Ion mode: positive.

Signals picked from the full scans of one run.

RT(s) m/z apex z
231 608.108 7.9e1 -
231 635.067 6.2e1 -
231 988.322 5.0e1 -
231 925.121 1.9e1 -
231 637.086 1.8e1 -
232 634.060 7.6e1 -
232 461.108 3.3e1 -
232 1200.240 2.9e1 -
232 207.136 2.5e1 -
232 302.207 2.4e1 -
233 1167.281 6.5e1 -
233 600.109 4.6e1 2
233 1763.381 2.8e1 -
233 1201.209 1.9e1 -
233 1709.452 8.3e1 -
233 1130.306 7.3e1 -
233 1183.233 6.1e1 -
233 549.158 2.2e1 -
234 758.211 1.9e1 -
235 1175.311 4.2e1 1
235 1228.212 3.6e1 -
235 1277.247 4.7e1 1
235 434.276 3.1e1 -
235 1134.307 2.5e1 -
235 1053.299 2.4e1 -
236 627.155 6.9e1 -
236 1244.275 5.8e1 -
236 667.087 5.0e1 -
236 411.198 4.9e1 -
236 447.093 4.8e1 -
237 663.074 2.3e1 -
237 787.206 7.4e1 -
238 727.216 4.1e1 -
238 640.274 7.5e1 2
238 111.018 2.6e1 -
239 557.259 6.3e1 -
239 325.138 2.5e1 -
239 334.142 1.9e1 -
240 175.149 5.7e1 -
240 128.952 4.1e1 -
241 355.068 3.0e1 -
241 617.156 2.5e1 -
241 632.633 1.9e1 -
242 191.146 8.1e1 -
242 411.198 7.3e1 -
242 371.201 4.7e1 -
242 155.069 2.7e1 -
242 263.140 2.6e1 -
242 442.133 6.8e1 -
242 173.133 2.1e1 -
242 644.286 2.0e1 -
243 272.114 6.2e1 -
243 416.230 5.2e1 -
243 127.075 4.5e1 -
243 437.218 3.3e1 -
243 661.300 2.8e1 -
243 433.113 4.5e1 -
243 452.229 4.2e1 -
243 579.301 1.8e1 -
244 957.132 7.9e1 -
244 548.155 7.0e1 -
244 130.970 3.4e1 -
244 959.124 2.6e1 -
245 1295.195 6.3e1 -
245 926.205 3.7e1 -
245 361.053 5.5e1 -
245 339.514 3.5e1 -
246 434.017 8.0e1 -
246 304.166 4.9e1 -
246 436.018 3.9e1 -
246 728.048 2.1e1 -
246 293.067 5.0e1 -
247 471.087 8.0e1 -
247 322.174 5.5e1 -
247 840.079 4.7e1 -
247 481.104 3.2e1 -
248 151.039 7.2e1 -
248 169.051 2.4e1 -
248 548.025 1.9e1 -
248 375.126 6.6e1 -
248 177.111 2.0e1 -
249 691.314 3.1e1 3
249 1035.236 2.0e1 -
249 956.136 2.7e1 -
250 592.108 5.4e1 2
250 664.066 4.1e1 -
250 653.201 2.6e1 -
250 141.058 2.2e1 -
250 1695.468 7.9e1 -
250 619.074 7.4e1 -
250 445.111 4.2e1 -
250 1749.370 2.6e1 -
251 303.142 4.3e1 -
251 1185.231 3.4e1 -
252 181.049 7.5e1 -
252 335.130 2.5e1 -
252 563.206 6.5e1 -
252 581.157 2.7e1 -
252 579.175 2.6e1 -
254 757.213 8.3e1 -
254 634.227 6.9e1 -
254 177.054 4.6e1 -
254 111.020 2.9e1 -
254 361.143 2.6e1 -
254 330.241 2.4e1 -
255 610.262 8.3e1 -
255 130.969 5.2e1 -
256 168.066 3.9e1 -
257 1245.234 5.1e1 -
257 1247.246 2.1e1 -
257 1784.487 7.8e1 -
257 595.742 7.1e1 -
257 1837.404 5.8e1 -
258 650.094 6.2e1 -
258 651.083 5.7e1 -
258 1189.311 5.3e1 1
258 529.038 3.8e1 -
258 594.154 3.7e1 -
258 435.222 2.5e1 -
258 537.230 2.1e1 1
260 611.166 7.7e1 -
260 577.151 5.7e1 -
260 141.961 3.1e1 -
260 666.197 2.7e1 -
261 113.962 3.5e1 -
261 359.225 2.1e1 -
261 593.144 4.3e1 -
261 130.966 3.6e1 -
261 111.020 3.0e1 -
261 612.160 2.8e1 -
262 141.963 2.4e1 -
263 536.217 5.9e1 -
263 105.034 5.8e1 -
263 337.057 5.3e1 -
263 795.157 2.9e1 -
263 407.050 2.2e1 -
264 755.181 7.9e1 -
264 202.091 2.2e1 -
264 1381.360 7.1e1 1
264 1544.401 5.6e1 -
264 345.149 4.3e1 -
264 143.109 2.2e1 -
265 809.194 7.2e1 -
265 1434.295 5.0e1 1
265 801.193 5.7e1 -
265 1574.425 4.6e1 -
265 1873.527 4.3e1 -
265 682.135 2.9e1 -
265 1467.288 2.6e1 -
266 626.440 8.3e1 -
266 841.126 4.7e1 -
266 785.198 4.3e1 -
266 820.200 4.2e1 -
266 1573.397 3.5e1 -
266 768.083 3.0e1 -
266 657.164 2.8e1 -
266 663.135 3.7e1 -
266 1464.309 3.6e1 -
267 219.101 5.9e1 -
267 580.165 3.7e1 -
267 545.196 2.2e1 -
267 340.051 2.1e1 -
268 359.169 2.9e1 -
268 804.428 2.0e1 3
268 209.082 1.8e1 -
269 612.168 2.1e1 -
270 736.736 4.2e1 3
270 497.226 2.3e1 -
270 772.221 7.8e1 -
270 514.902 3.2e1 -
270 403.153 2.6e1 -
270 737.752 2.0e1 -
271 536.227 5.6e1 -
271 374.228 4.9e1 -
271 654.127 4.6e1 -
272 113.964 4.9e1 -
272 578.149 1.9e1 -
272 332.217 6.7e1 -
274 128.950 3.9e1 -
274 637.175 2.9e1 -
274 415.106 2.9e1 -
275 423.124 8.2e1 -
275 626.189 6.3e1 -
275 496.223 5.1e1 -
275 632.329 2.1e1 -
276 462.265 4.2e1 -
276 565.147 2.5e1 -
277 612.154 2.2e1 -
277 581.149 5.6e1 -
277 186.956 2.4e1 -
278 370.243 7.8e1 -
278 163.135 3.6e1 -
278 607.166 3.0e1 -
279 409.112 3.5e1 -
279 193.088 3.1e1 -
279 358.142 8.3e1 -
279 137.061 5.5e1 -
279 1063.373 3.6e1 -
280 779.176 2.4e1 -
281 303.049 3.5e1 -
